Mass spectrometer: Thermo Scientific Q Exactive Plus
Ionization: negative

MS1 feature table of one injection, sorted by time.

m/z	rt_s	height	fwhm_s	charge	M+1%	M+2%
250.1089	400	1.3e5	3	1	15	-
277.0334	400	9.7e4	3	-	-	-
348.1667	401	3.1e5	3	1	19	-
353.1586	401	1.3e5	3	1	18	-
358.1987	401	9.4e4	3	-	-	-
370.1874	401	8.6e4	3	1	18	-
373.1772	401	7.6e4	8	1	23	-
607.3190	401	1.1e5	9	1	30	7
331.1766	401	7.4e4	3	1	16	-
112.9857	402	7.9e5	35	-	-	-
287.1867	402	2.1e5	4	1	16	-
277.1561	402	3.2e5	3	1	15	-
247.1554	402	1.9e5	3	1	12	-
357.2147	402	7.7e4	3	1	17	-
314.2090	403	1.1e5	3	1	14	-
471.1415	404	1.3e5	3	1	26	-
197.8082	404	1.0e5	7	-	-	-
209.0822	405	2.6e5	4	1	12	-
330.2039	405	8.0e4	3	-	-	-
146.9661	405	5.1e5	6	-	-	-
561.2770	405	4.0e5	3	1	26	5
547.2977	405	1.7e5	3	1	25	-
161.0458	405	1.4e5	7	1	8	-
195.8112	405	8.6e4	7	-	-	-
564.2878	405	8.2e4	3	1	26	-
578.2670	405	7.6e4	4	1	30	-
367.1613	406	2.8e5	3	1	16	-
337.1774	406	9.5e4	6	1	19	-
217.1084	407	4.4e5	4	1	10	-
194.0284	408	1.2e5	3	-	-	-
176.0355	408	9.2e4	4	-	-	-
268.0653	408	8.1e4	5	-	-	-
330.1352	408	8.0e4	6	-	-	-
253.0722	409	3.2e5	4	1	12	-
163.0403	409	2.8e5	4	1	9	-
244.1558	410	1.4e5	3	1	14	-
227.1293	410	4.6e5	5	1	12	-
300.1932	410	1.1e5	3	1	14	-
159.0665	411	6.5e5	4	1	8	-
203.1292	411	3.0e5	4	1	11	-
361.1410	411	1.4e5	3	1	22	-
243.1241	411	1.2e5	4	1	11	-
251.0929	411	1.2e5	4	-	-	-
314.2090	411	9.1e4	3	1	17	-
146.9661	411	4.6e5	5	-	-	-
333.1460	411	1.6e5	4	1	17	-
241.1086	412	5.2e5	4	1	13	-
252.0340	412	1.3e5	3	1	11	-
239.0677	412	1.0e5	3	-	-	-
386.1572	412	9.8e4	3	1	17	-
215.1291	412	9.5e4	4	1	11	-
369.1670	412	9.4e4	3	-	-	-
205.0544	412	8.9e4	3	-	-	-
224.0568	413	1.1e5	3	-	-	-
184.0982	414	6.9e5	6	1	10	-
321.1460	414	4.4e5	6	1	18	-
375.1174	414	1.2e5	3	-	-	-
505.2120	414	1.2e5	5	1	29	-
519.1726	414	7.3e4	4	1	28	-
283.1555	415	2.6e5	3	1	18	-
403.1614	415	1.1e5	3	1	17	-
651.3450	415	1.0e5	9	1	31	-
491.2294	415	9.6e4	3	1	27	-
329.1610	415	9.3e4	3	1	20	-
167.0352	416	1.2e5	4	1	8	-
544.2453	417	4.1e5	4	1	27	5
247.1190	417	9.3e4	3	-	-	-
325.1044	417	1.1e5	3	1	17	-
511.1614	418	1.9e5	4	1	31	6
166.0592	418	5.2e5	4	-	-	-
206.0825	418	5.2e5	4	1	12	-
225.1135	418	7.9e4	5	1	13	-
252.0882	418	7.6e4	3	-	-	-
261.1612	419	9.5e4	3	1	14	-
386.1572	419	9.3e4	3	1	19	-
195.0666	419	4.6e5	4	1	11	-
591.3240	420	3.1e5	4	1	27	6
608.3141	420	1.6e5	3	1	29	-
241.8993	420	1.4e5	62	-	-	-
605.3032	420	4.5e5	3	1	26	7
622.2932	420	9.1e4	4	1	25	-
147.0454	421	1.6e5	4	1	9	-
303.1453	421	9.4e4	4	1	16	-
287.1868	421	1.6e5	3	1	14	-
225.0772	422	2.0e5	4	1	14	-
553.1757	422	1.3e5	3	1	29	-
123.0453	422	1.3e5	4	-	-	-
530.2297	422	9.7e4	4	1	29	-
461.1857	423	8.2e4	3	1	21	-
299.1139	424	2.5e5	3	1	14	-
261.1347	424	2.1e5	3	1	12	-
688.3236	424	8.9e4	56	1	39	-
119.0502	425	7.0e5	4	1	7	-
233.0434	425	5.8e5	6	1	10	-
331.1190	425	5.6e5	3	1	20	-
353.1009	425	2.0e5	3	1	15	-
310.9863	425	1.3e5	4	1	14	19
209.0821	425	1.3e5	4	1	13	-
246.0773	425	1.2e5	4	1	13	-
146.9661	426	6.6e5	15	-	-	-
